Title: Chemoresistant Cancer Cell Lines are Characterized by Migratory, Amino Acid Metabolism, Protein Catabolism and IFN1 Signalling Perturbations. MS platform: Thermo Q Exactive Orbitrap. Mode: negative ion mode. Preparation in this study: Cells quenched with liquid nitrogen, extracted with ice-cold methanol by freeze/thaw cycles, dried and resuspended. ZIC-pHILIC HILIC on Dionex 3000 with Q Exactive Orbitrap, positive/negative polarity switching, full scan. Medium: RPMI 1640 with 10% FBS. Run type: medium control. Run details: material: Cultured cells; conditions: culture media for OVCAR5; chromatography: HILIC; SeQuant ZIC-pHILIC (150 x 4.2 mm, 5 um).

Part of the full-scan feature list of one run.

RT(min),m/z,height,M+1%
8.73,473.8336,6.4e5,-
8.73,490.5952,3.3e5,-
8.75,471.8357,3.4e5,-
8.75,448.9996,3.3e5,-
8.75,205.8057,2.8e5,-
8.75,450.9973,2.8e5,-
8.75,205.7923,2.4e5,-
8.77,118.9333,2.5e5,-
8.80,117.0555,4.2e5,-
8.80,144.0299,3.1e5,-
8.80,299.7950,2.8e5,-
8.80,275.8034,2.0e5,-
8.81,189.8729,1.9e5,-
8.83,294.7992,3.8e5,-
8.83,694.3483,3.3e5,-
8.83,321.7838,2.6e5,-
8.83,174.0768,1.9e5,-
8.84,171.0408,1.2e6,-
8.84,242.0122,4.4e5,-
8.84,296.7973,2.5e5,-
8.84,169.8731,2.1e5,-
8.87,741.4979,3.3e5,-
8.90,203.0671,1.5e6,-
8.90,294.7296,3.7e5,-
8.90,127.0510,3.0e5,-
8.90,307.7257,2.3e5,-
8.90,591.3426,2.2e5,-
8.92,406.7032,6.9e5,-
8.92,408.7014,4.7e5,-
8.92,300.9655,2.7e5,-
8.92,302.9626,2.4e5,-
8.92,321.7668,2.0e5,-
8.92,187.8384,2.0e5,-
8.92,396.6579,1.9e5,-
8.93,228.8384,2.0e6,-
8.93,144.9751,4.0e5,-
8.93,123.8968,1.9e5,-
8.95,146.9080,8.8e5,-
8.95,230.8362,4.9e5,-
8.95,148.9062,4.7e5,-
